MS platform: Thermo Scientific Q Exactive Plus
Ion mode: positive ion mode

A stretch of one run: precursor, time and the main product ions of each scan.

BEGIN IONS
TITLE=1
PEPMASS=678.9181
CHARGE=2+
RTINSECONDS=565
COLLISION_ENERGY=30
102.0675 11
117.0911 6
124.0806 6
131.0699 7
133.0858 100
134.0889 5
155.0987 4
175.0965 5
177.1121 41
199.1251 9
207.6387 6
221.1384 22
229.6517 12
243.1515 10
251.6645 6
265.1647 5
273.6782 6
283.1751 5
END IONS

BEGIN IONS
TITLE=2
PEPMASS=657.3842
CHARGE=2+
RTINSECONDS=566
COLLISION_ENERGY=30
97.4228 10
103.0389 89
117.0907 9
131.0700 13
133.0858 100
147.0654 12
177.1119 39
191.0914 12
199.1250 10
221.1388 16
229.6514 8
243.1513 9
251.6645 8
639.8664 13
640.3692 11
648.8710 14
649.3793 8
657.3890 41
END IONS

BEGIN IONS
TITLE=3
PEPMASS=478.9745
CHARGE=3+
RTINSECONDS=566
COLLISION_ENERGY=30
102.0675 17
117.0545 12
117.0911 6
124.0807 11
131.0702 8
133.0858 100
146.0934 7
155.0993 8
177.1120 46
199.1255 17
207.6386 6
221.1386 31
229.6512 11
243.1516 11
251.6654 7
265.1655 9
273.6778 6
283.1747 7
END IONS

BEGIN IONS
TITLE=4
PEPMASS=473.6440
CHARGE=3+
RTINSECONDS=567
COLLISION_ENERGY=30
102.0672 12
124.0806 10
131.0703 7
133.0857 100
155.0985 7
177.1119 44
199.1254 17
199.6270 5
207.6388 6
221.1384 28
229.6512 7
243.1513 11
251.6636 6
273.6763 6
678.9180 11
679.4188 10
687.4313 12
687.9333 9
END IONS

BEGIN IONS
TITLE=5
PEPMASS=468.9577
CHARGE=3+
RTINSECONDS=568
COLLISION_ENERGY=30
102.0674 21
103.0389 55
124.0807 9
131.0699 16
133.0858 100
147.0650 10
175.0965 11
177.1119 45
191.0913 8
199.1246 10
221.1381 28
229.6523 8
243.1505 8
343.1656 19
344.1691 46
345.1757 10
451.6076 11
451.9384 12
END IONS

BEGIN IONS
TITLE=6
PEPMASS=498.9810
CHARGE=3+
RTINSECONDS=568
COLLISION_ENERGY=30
113.0591 11
117.0914 8
124.0799 16
131.0701 15
133.0857 100
157.0866 9
177.1118 66
221.1382 24
228.6448 12
229.6516 10
243.1514 15
243.6528 9
250.6558 10
251.6645 13
265.1634 11
283.1747 8
652.4028 11
1209.6445 8
END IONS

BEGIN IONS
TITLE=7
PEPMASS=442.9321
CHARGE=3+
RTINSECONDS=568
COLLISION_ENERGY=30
102.0675 23
103.0388 62
103.0752 7
109.0570 9
124.0805 16
129.0544 7
131.0701 15
133.0857 100
146.0937 9
155.0990 11
175.0964 8
177.1120 50
184.1017 6
199.1248 19
221.1382 25
243.1513 10
265.1642 6
283.1754 6
END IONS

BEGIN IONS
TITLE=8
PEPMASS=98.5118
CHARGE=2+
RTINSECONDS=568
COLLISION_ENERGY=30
55.0548 14
56.9428 10
57.0341 9
57.9354 14
70.0657 9
72.9375 11
76.9757 7
79.0545 28
81.0701 100
87.0037 13
108.9915 6
113.9632 8
116.9712 7
131.9745 7
END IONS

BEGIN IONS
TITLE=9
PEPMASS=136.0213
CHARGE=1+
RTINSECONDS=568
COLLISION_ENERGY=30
51.7112 16
66.2861 15
77.7001 15
97.4259 74
136.0214 100
END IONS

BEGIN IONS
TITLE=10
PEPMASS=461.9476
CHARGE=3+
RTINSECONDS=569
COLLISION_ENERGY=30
102.0675 35
117.0910 4
124.0807 20
131.0703 5
133.0858 100
134.0891 5
146.0937 10
153.5990 5
155.0990 21
164.1046 8
168.1077 5
175.0963 3
177.1122 53
178.1150 3
199.1252 18
221.1385 16
221.6400 4
283.1745 6
END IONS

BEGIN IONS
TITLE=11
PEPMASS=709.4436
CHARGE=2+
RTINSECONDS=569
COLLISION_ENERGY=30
102.0675 11
117.0910 7
131.0699 6
133.0858 100
155.0990 6
175.0963 6
177.1121 41
199.1250 9
207.6394 7
221.1388 21
229.6517 10
243.1517 9
251.6649 7
273.6772 9
592.3221 5
700.9318 30
701.4338 20
709.4455 51
END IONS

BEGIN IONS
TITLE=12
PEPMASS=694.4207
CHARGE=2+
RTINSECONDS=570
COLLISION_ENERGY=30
102.0674 11
103.0389 88
117.0911 10
131.0700 14
133.0858 100
147.0652 21
177.1120 38
191.0912 13
207.6388 10
221.1384 18
229.6516 14
243.1523 9
251.6646 12
273.6776 9
676.9034 44
677.4039 22
685.9086 17
694.4214 89
END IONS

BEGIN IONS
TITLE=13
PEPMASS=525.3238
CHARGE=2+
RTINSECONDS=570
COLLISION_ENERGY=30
73.0287 8
80.0547 5
87.0440 11
89.0596 69
102.0672 5
117.0544 100
124.0809 4
133.0857 41
161.0806 10
177.1120 15
221.1387 7
221.6366 5
229.6509 5
243.6493 5
265.6618 5
516.8109 11
517.3135 7
525.3234 7
END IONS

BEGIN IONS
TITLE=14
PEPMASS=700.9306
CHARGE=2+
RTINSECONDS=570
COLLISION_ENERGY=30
97.4213 4
102.0674 12
117.0909 7
124.0806 5
131.0701 8
133.0858 100
155.0989 6
175.0963 6
177.1121 39
199.1250 14
207.6387 8
221.1387 20
229.6517 14
243.1512 9
251.6645 8
265.1641 5
273.6769 5
283.1752 5
END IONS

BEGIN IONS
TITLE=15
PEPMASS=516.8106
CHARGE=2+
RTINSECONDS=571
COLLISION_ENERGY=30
73.0288 7
73.0651 3
80.0547 4
87.0440 17
89.0597 65
102.0675 4
117.0545 100
117.0908 4
118.0578 4
131.0698 3
133.0857 40
161.0807 11
177.1120 15
199.1248 3
221.1385 7
221.6371 6
243.1513 3
243.6496 5
END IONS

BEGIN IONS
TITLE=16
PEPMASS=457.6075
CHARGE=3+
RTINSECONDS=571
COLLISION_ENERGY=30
102.0674 19
103.0388 45
109.0571 7
117.0909 14
124.0806 12
129.0546 8
131.0702 14
133.0858 100
146.0937 10
155.0988 16
175.0966 6
177.1119 51
199.1253 23
221.1381 30
235.1167 6
243.1519 9
265.1651 5
441.3068 13
END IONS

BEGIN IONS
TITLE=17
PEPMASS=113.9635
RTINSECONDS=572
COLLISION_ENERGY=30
53.0798 16
54.7821 18
56.0742 14
56.1842 15
56.8104 15
60.5943 14
67.9451 100
89.8219 15
97.4227 67
END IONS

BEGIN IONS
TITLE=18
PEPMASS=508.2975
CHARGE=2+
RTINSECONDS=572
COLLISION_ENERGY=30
73.0288 31
80.0546 20
87.0441 37
89.0597 98
97.4198 5
97.4261 7
102.0673 13
117.0546 100
124.0809 8
131.0698 6
133.0858 66
155.0987 12
161.0806 7
177.1120 31
199.1253 20
221.1384 15
243.1521 4
283.1760 5
END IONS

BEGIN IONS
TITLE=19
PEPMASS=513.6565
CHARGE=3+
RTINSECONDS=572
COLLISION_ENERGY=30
113.0597 8
124.0808 11
131.0700 13
133.0860 100
177.1122 51
199.1247 21
207.6390 12
221.1390 20
228.6441 15
229.6518 10
243.1509 12
250.6569 14
251.6622 10
273.6764 10
496.2764 9
501.9795 19
502.3158 9
771.0465 13
END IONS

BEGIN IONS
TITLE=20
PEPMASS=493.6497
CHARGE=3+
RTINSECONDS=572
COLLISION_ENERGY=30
102.0675 20
117.0548 7
124.0805 15
131.0703 6
133.0858 100
146.0940 6
155.0989 13
177.1120 49
199.1253 22
207.6380 8
221.1385 34
229.6521 11
243.1516 17
251.6640 9
265.1641 9
273.6781 6
467.6255 8
482.3010 10
END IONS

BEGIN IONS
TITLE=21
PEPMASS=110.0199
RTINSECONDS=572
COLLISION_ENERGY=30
56.3279 14
59.7946 16
67.1139 13
68.0563 100
68.8784 16
72.6175 15
97.4206 30
97.4265 33
99.7922 14
END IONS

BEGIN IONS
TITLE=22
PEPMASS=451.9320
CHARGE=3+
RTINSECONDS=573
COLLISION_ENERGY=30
102.0675 28
103.0389 51
109.0570 10
110.0713 6
117.0909 6
124.0806 22
129.0544 7
131.0702 16
133.0859 100
146.0938 11
155.0990 15
164.1042 6
168.1068 5
175.0970 7
177.1121 46
199.1254 17
221.1385 18
283.1748 5
END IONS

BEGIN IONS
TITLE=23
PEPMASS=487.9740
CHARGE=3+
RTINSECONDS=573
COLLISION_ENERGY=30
102.0674 14
124.0806 12
131.0700 9
133.0859 100
146.0936 8
155.0993 9
177.1122 53
199.1251 23
207.6388 8
221.1386 32
229.6525 7
243.1515 15
251.6642 9
265.1652 7
700.9315 11
701.4343 7
709.4462 12
709.9474 7
END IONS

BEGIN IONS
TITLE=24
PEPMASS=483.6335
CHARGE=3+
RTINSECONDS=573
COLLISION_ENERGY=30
102.0675 16
103.0389 52
109.0574 8
124.0808 15
129.0546 9
131.0701 16
133.0859 100
134.0893 9
147.0652 11
155.0992 11
175.0963 11
177.1122 52
199.1255 14
221.1383 23
229.6511 8
243.1513 10
466.2802 16
466.6154 8
END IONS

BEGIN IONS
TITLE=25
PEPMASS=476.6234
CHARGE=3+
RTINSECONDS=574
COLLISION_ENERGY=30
102.0675 28
111.0729 4
117.0912 4
124.0808 19
131.0703 7
133.0859 100
134.0895 4
146.0938 10
153.5997 3
155.0990 19
164.1044 7
168.1073 4
175.0965 4
177.1121 52
199.1254 20
199.6274 4
221.1387 21
283.1752 6
END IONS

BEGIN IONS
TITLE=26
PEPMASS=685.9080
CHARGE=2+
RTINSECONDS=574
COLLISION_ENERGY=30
97.4216 9
102.0674 7
103.0389 100
113.0595 7
117.0909 8
124.0804 8
131.0705 12
133.0858 94
147.0650 14
175.0965 10
177.1121 42
191.0913 9
199.1255 7
221.1382 15
235.1173 7
236.6410 7
243.1511 9
251.6650 8
END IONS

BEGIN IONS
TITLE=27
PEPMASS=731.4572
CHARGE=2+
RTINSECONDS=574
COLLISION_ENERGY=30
102.0676 8
117.0909 8
124.0803 7
131.0700 9
133.0858 100
177.1122 37
207.6388 7
221.1385 20
229.6515 15
243.1516 7
251.6645 12
273.6779 12
722.9443 41
723.4460 18
731.4586 68
1048.6425 6
1136.6986 6
1180.7406 6
END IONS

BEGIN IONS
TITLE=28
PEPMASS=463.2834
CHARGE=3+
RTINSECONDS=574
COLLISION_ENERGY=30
102.0676 22
103.0389 65
103.0753 6
124.0807 15
131.0700 12
133.0859 100
134.0893 7
146.0936 9
147.0653 8
155.0990 14
175.0968 6
177.1121 50
199.1254 15
221.1385 24
243.1522 7
265.1636 6
283.1760 6
463.2890 8
END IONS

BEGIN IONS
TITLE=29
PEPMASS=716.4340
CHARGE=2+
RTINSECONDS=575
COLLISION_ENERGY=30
102.0677 9
103.0389 87
117.0906 9
131.0701 13
133.0858 100
147.0651 19
175.0969 8
177.1119 41
191.0911 11
207.6379 8
221.1381 14
229.6517 13
251.6645 12
698.9148 29
699.4187 21
707.9203 18
708.4153 10
716.4348 100
END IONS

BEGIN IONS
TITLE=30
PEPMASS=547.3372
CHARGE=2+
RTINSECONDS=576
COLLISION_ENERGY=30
80.0546 6
87.0441 17
89.0597 80
102.0675 6
117.0545 100
117.0910 5
133.0857 51
161.0808 11
177.1120 20
221.1381 10
221.6364 5
229.6518 4
243.1515 4
243.6495 8
265.6616 5
538.8241 13
539.3250 6
547.3391 12
END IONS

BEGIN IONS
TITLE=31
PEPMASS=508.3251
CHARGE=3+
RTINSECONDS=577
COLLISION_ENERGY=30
124.0805 13
131.0701 7
133.0857 100
146.0936 7
155.0987 9
177.1120 45
199.1251 20
221.1383 32
221.6402 6
229.6521 14
243.1519 14
251.6645 10
265.1642 9
273.6771 8
482.2990 8
482.6316 6
496.9770 9
497.3097 6
END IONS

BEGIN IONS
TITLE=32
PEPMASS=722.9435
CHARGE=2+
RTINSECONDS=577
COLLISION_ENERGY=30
102.0675 9
113.0594 4
117.0908 9
124.0804 7
131.0701 9
133.0858 100
155.0987 5
175.0964 5
177.1120 41
199.1251 11
207.6386 8
221.1384 20
229.6516 12
243.1516 10
251.6643 10
265.1646 6
273.6774 6
283.1750 6
END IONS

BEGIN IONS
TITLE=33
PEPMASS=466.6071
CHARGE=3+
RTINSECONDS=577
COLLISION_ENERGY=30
102.0675 27
103.0388 46
109.0571 6
124.0805 22
129.0546 8
131.0699 16
133.0858 100
146.0938 12
155.0988 16
164.1046 6
168.1065 8
175.0966 9
177.1120 52
184.1013 5
191.0914 6
199.1250 19
221.1381 22
243.1519 5
END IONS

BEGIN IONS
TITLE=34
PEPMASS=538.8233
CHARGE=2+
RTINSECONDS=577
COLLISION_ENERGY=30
80.0545 5
87.0441 11
89.0597 54
97.4245 4
102.0677 3
117.0545 100
117.0910 4
118.0580 4
131.0703 3
133.0857 34
161.0809 10
177.1120 11
199.1253 3
221.1383 7
221.6363 4
243.1508 3
249.1322 3
484.3058 4
END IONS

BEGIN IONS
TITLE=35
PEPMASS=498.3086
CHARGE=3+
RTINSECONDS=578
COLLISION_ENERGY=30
103.0388 46
109.0572 8
124.0805 11
129.0541 8
131.0701 13
133.0858 100
134.0891 7
147.0650 11
155.0989 12
177.1119 48
191.0913 7
199.1247 14
221.1383 25
229.6514 7
243.1510 8
480.9546 13
481.2908 7
486.6306 8
END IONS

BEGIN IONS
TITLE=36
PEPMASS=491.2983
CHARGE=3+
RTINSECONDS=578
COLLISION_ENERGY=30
102.0675 32
117.0904 4
124.0806 20
131.0700 6
133.0857 100
134.0888 5
146.0936 11
153.5993 4
155.0990 20
164.1042 9
168.1066 5
175.0963 6
177.1120 61
177.6137 3
199.1251 21
221.1383 23
243.1515 7
283.1749 7
END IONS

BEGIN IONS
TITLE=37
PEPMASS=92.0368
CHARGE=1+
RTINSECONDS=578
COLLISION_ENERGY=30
50.9391 31
52.0188 100
89.0018 80
END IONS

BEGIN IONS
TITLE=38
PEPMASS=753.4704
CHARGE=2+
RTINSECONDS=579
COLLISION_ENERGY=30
117.0911 7
124.0809 7
131.0703 8
133.0858 100
175.0963 6
177.1121 38
199.1255 6
207.6380 8
221.1384 15
229.6514 10
243.1515 6
251.6646 12
265.1650 7
273.6782 9
744.9594 37
745.4598 28
753.4716 68
1092.6682 6
END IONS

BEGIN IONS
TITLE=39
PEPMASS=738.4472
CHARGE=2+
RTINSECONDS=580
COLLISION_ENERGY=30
102.0676 10
103.0390 70
117.0910 10
124.0809 9
131.0703 14
133.0858 100
147.0650 12
175.0970 9
177.1122 37
191.0917 10
221.1392 19
229.6516 12
273.6777 10
720.9305 13
721.4253 7
729.9326 25
730.4324 15
738.4486 87
END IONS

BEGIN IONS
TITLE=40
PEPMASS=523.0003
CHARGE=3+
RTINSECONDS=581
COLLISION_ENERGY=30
117.0911 6
124.0807 10
131.0705 6
133.0859 100
146.0937 7
155.0991 13
177.1122 48
199.1255 20
207.6385 8
221.1386 29
229.6517 13
243.1516 17
251.6646 12
265.1642 9
273.6775 7
283.1753 7
285.5163 6
496.9755 6
END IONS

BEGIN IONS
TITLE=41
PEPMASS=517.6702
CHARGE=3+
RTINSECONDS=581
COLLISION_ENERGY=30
124.0809 11
131.0702 8
133.0859 100
155.0994 8
175.0967 7
177.1122 43
199.1253 13
207.6381 8
221.1385 27
229.6520 11
243.1515 12
251.6651 9
265.1652 7
273.6771 7
744.9592 15
745.4612 9
753.4703 21
753.9743 21
END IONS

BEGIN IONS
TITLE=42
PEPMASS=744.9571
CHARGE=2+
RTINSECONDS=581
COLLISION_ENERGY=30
113.0597 7
117.0908 8
124.0806 6
131.0702 10
133.0859 100
155.0987 6
175.0966 6
177.1121 45
199.1253 11
207.6393 7
221.1385 23
229.6523 14
243.1514 11
251.6654 10
265.1646 4
283.1750 5
1048.6387 4
1224.7362 5
END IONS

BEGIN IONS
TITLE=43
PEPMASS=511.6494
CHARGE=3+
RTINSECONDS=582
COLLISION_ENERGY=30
117.0910 6
124.0806 18
131.0702 8
133.0858 100
134.0891 6
146.0932 7
155.0991 17
164.1043 4
175.0965 4
177.1122 54
199.1254 26
199.6272 5
221.1385 36
221.6407 5
229.6517 5
243.1516 11
265.1648 8
283.1758 6
END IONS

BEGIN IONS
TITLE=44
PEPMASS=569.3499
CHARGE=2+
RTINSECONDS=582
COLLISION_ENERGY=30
80.0549 4
87.0441 13
89.0598 63
102.0674 5
117.0546 100
118.0579 5
133.0858 42
161.0808 10
177.1121 15
221.1385 8
221.6363 6
229.6517 4
243.6497 5
251.6642 5
265.6619 4
560.8391 12
561.3412 6
569.3531 12
END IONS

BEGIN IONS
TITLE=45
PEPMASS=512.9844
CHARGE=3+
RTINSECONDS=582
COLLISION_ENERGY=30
124.0807 12
129.0547 8
131.0700 13
133.0859 100
134.0892 9
147.0652 12
155.0992 9
175.0966 12
177.1122 52
199.1254 16
221.1384 24
229.6516 9
243.1517 12
251.6653 9
495.6313 10
495.9651 10
501.3082 8
501.6395 10
END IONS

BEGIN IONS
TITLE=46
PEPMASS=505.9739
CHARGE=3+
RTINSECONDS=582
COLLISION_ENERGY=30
117.0909 5
124.0806 20
131.0701 7
133.0858 100
146.0939 9
155.0990 20
164.1040 9
168.1063 5
175.0966 4
175.6124 4
177.1121 57
177.6136 7
199.1253 25
199.6275 5
221.1385 21
243.1505 6
265.1646 4
283.1755 6
END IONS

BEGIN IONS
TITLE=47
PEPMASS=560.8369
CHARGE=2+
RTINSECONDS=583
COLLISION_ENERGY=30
80.0547 6
87.0441 17
89.0597 59
102.0674 3
117.0545 100
117.0908 5
118.0575 4
131.0698 3
133.0857 40
161.0806 10
177.1119 15
199.1248 4
221.1383 7
221.6361 5
229.6519 3
243.1510 2
243.6492 3
249.1331 3
END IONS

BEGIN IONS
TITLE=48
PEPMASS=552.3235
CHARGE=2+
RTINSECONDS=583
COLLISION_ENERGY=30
80.0547 13
87.0441 30
89.0597 70
102.0674 14
113.0596 4
117.0545 100
117.0913 4
118.0583 5
124.0805 4
133.0858 49
146.0935 3
155.0987 8
161.0809 9
175.0966 4
177.1122 28
199.1246 9
221.1383 15
243.1507 3
END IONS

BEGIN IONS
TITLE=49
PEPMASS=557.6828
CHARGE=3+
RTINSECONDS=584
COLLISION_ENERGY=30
117.0909 10
124.0805 11
131.0704 16
133.0858 100
175.0963 12
177.1114 56
221.1385 36
228.6442 19
229.6515 10
243.1522 13
250.6564 12
251.6646 16
265.1641 15
294.6839 10
314.8676 11
546.0045 33
546.3418 18
772.0501 10
END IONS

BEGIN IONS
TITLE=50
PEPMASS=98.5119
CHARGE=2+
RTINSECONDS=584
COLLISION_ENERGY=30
53.0391 8
54.1494 5
55.0548 19
57.9353 14
65.0391 6
70.0656 15
71.0497 7
72.9377 19
74.9035 5
79.0544 32
81.0701 100
87.0041 23
90.9475 8
113.9631 17
131.9741 15
195.9131 7
END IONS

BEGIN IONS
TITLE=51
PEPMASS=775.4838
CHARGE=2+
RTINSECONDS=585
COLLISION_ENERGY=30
117.0910 9
124.0806 7
131.0701 8
133.0858 100
155.0989 6
177.1121 41
199.1253 7
207.6382 6
221.1384 20
229.6519 13
243.1514 8
251.6645 13
273.6779 8
766.9713 36
767.4730 26
767.9722 5
775.4845 69
1180.7223 6
END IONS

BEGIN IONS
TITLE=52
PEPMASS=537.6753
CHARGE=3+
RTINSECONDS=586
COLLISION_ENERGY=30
117.0909 8
124.0806 12
131.0703 8
133.0858 100
146.0939 8
155.0992 10
177.1121 54
199.1252 17
221.1384 35
229.6518 13
243.1513 14
251.6644 12
265.1646 9
273.6779 8
283.1744 6
526.3253 10
526.6567 8
532.0005 9
END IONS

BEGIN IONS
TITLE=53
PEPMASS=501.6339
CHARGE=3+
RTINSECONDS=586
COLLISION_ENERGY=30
109.0572 6
117.0909 12
124.0806 16
129.0544 5
131.0702 14
133.0858 100
146.0937 6
155.0990 13
175.0967 8
177.1121 45
191.0915 5
199.1253 16
221.1384 29
228.1287 5
229.6509 5
243.1513 10
265.1644 7
485.3319 7
END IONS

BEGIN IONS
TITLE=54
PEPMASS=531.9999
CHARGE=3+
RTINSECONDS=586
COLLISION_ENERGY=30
124.0806 14
131.0701 9
133.0858 100
146.0938 8
155.0989 9
175.0965 7
177.1120 46
199.1252 17
207.6386 8
221.1384 30
229.6513 8
243.1513 15
251.6649 8
265.1646 8
283.1753 7
766.9703 9
775.4873 13
775.9872 9
END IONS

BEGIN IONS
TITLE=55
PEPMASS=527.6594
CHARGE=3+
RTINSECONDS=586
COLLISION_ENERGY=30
109.0572 8
117.0909 7
124.0807 12
131.0700 15
133.0858 100
134.0894 10
147.0652 12
155.0988 9
175.0966 13
177.0545 34
177.1122 47
191.0915 8
199.1250 15
221.1385 29
229.6515 11
243.1514 9
510.3075 13
516.3137 8
END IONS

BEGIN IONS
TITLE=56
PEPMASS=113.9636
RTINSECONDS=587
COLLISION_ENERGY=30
52.9686 13
60.0625 15
67.9145 100
71.0601 16
105.0272 14
END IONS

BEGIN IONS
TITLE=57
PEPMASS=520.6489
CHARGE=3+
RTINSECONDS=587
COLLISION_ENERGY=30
117.0907 5
124.0805 17
131.0702 6
133.0857 100
134.0892 5
146.0936 11
155.0990 17
164.1041 7
168.1071 4
175.0966 5
177.1120 51
177.6139 4
199.1251 25
221.1384 27
239.1487 4
243.1509 6
265.1648 4
283.1749 6
END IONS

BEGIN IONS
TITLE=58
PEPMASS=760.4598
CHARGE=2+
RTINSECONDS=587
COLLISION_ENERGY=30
113.0597 7
117.0910 7
124.0809 9
131.0702 12
133.0857 100
147.0652 8
175.0963 9
177.1120 33
221.1388 14
229.6519 7
243.1521 6
251.6650 6
258.6552 8
283.1761 6
751.9464 30
752.4471 19
752.9506 6
760.4613 76
END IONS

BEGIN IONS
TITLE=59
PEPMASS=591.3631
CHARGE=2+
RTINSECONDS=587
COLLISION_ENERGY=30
87.0440 18
89.0597 77
117.0545 88
133.0858 51
161.0810 10
177.1119 19
221.1385 8
221.6359 6
229.6510 4
243.1515 5
243.6495 6
251.6655 5
343.1652 100
344.1683 8
466.2326 8
467.2390 5
582.8514 13
583.3542 6
END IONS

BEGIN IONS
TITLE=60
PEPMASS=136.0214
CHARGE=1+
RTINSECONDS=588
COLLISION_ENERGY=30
51.2636 21
63.2029 20
97.4192 45
97.4261 100
136.0215 84
END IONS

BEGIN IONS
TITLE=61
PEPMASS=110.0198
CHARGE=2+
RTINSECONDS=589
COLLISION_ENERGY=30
51.5324 13
67.9489 100
97.4217 50
97.4278 27
119.9346 12
122.3234 15
197.4796 14
END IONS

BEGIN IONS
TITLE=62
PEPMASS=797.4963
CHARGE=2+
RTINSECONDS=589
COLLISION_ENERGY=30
113.0597 6
117.0907 9
131.0701 8
133.0857 100
175.0965 6
177.1121 39
199.1252 7
207.6386 7
221.1383 18
229.6518 12
243.1513 6
251.6645 13
273.6776 9
788.9838 42
789.4848 28
789.9849 7
797.4973 81
1180.7246 6
END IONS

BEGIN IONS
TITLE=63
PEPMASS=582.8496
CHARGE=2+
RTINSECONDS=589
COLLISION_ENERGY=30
87.0441 12
89.0596 55
102.0675 4
117.0544 100
117.0909 3
118.0583 2
131.0703 3
133.0857 36
161.0808 10
177.1120 15
199.1252 3
221.1381 9
221.6361 7
229.6514 4
243.1517 3
243.6488 5
249.1337 3
251.6645 2
END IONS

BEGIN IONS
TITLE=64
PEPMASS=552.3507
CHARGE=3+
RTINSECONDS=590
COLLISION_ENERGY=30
124.0806 13
131.0702 7
133.0858 100
155.0990 10
177.1120 50
199.1252 17
207.6385 8
221.1384 36
229.6513 12
243.1513 17
251.6645 13
265.1644 9
273.6771 8
283.1748 7
285.5152 6
540.9992 7
546.6757 9
547.0114 7
END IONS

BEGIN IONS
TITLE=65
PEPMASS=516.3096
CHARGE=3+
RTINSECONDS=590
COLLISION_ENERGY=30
109.0570 6
117.0913 7
124.0805 11
129.0544 8
131.0701 16
133.0858 100
146.0935 6
155.0990 11
175.0968 6
177.1120 50
191.0913 5
199.1250 18
221.1382 28
229.6514 5
239.1486 4
243.1516 14
265.1643 7
283.1748 6
END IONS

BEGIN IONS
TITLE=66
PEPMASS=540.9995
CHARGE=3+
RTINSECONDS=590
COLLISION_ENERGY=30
117.0910 5
124.0806 12
131.0702 6
133.0859 100
134.0892 5
146.0938 9
155.0992 13
164.1042 5
177.1121 59
199.1252 25
199.6267 5
207.6382 5
221.1385 38
221.6406 5
229.6517 6
243.1516 17
265.1643 9
283.1751 7
END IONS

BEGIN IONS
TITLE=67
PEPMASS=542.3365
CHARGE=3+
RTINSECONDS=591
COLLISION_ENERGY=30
124.0806 9
129.0546 9
131.0701 13
133.0858 100
134.0891 8
147.0652 11
155.0987 7
175.0963 9
177.1120 46
199.1249 13
221.1385 24
229.6518 8
243.1514 10
251.6648 8
524.9827 12
525.3153 8
530.6570 8
530.9899 11
END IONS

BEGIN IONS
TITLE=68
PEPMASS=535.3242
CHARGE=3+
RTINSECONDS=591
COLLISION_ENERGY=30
117.0906 6
124.0806 23
131.0701 6
133.0858 100
134.0889 4
146.0937 11
155.0990 23
164.1044 7
168.1070 6
175.0963 4
177.1120 63
177.6138 6
199.1251 28
221.1384 29
239.1497 4
243.1514 9
265.1651 4
283.1748 6
END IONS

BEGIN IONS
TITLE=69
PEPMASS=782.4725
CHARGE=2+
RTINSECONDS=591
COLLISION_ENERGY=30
113.0593 6
117.0907 7
131.0701 18
133.0858 100
147.0649 7
175.0962 9
177.1119 36
193.0491 16
199.1251 7
221.1380 10
229.6517 8
235.1175 9
237.0757 24
251.6642 6
273.6767 7
773.9619 27
774.4627 23
782.4737 87
END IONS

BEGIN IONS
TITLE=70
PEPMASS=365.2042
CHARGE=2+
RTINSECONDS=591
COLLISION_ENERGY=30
88.0232 8
89.0597 37
97.4205 8
110.0362 100
110.5378 12
133.0856 17
149.0235 9
193.0499 16
195.1229 15
229.1069 9
237.0748 14
251.1201 42
251.6220 10
273.1333 32
281.1018 21
325.1286 28
348.1758 13
369.1535 19
END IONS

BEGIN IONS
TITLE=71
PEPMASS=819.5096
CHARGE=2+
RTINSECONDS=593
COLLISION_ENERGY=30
117.0910 8
124.0805 8
131.0701 9
133.0858 100
175.0965 6
177.1121 39
199.1249 5
207.6388 6
221.1384 16
229.6514 6
243.1515 7
251.6644 8
265.1638 5
273.6775 7
283.1745 5
810.9980 30
811.4982 25
819.5103 70
END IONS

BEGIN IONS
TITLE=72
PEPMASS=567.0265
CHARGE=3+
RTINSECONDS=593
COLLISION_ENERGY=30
124.0807 14
131.0701 8
133.0858 100
146.0935 7
155.0990 10
177.1121 50
199.1250 17
207.6388 9
221.1386 32
229.6519 14
243.1512 16
251.6645 13
265.1645 7
273.6777 10
285.5153 6
295.6899 6
555.6768 7
561.3513 9
END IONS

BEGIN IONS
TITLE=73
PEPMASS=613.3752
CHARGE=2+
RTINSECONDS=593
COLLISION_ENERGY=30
87.0442 11
89.0597 51
102.0674 5
117.0545 100
117.0909 5
118.0579 4
133.0858 36
161.0809 10
177.1122 12
221.1387 7
221.6363 8
229.6518 5
243.6497 9
251.6647 4
265.6617 4
604.8641 17
605.3655 6
613.3779 21
END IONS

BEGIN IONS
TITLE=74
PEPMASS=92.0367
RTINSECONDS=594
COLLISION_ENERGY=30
52.0188 68
59.3679 23
68.2249 59
68.2288 100
89.0020 42
END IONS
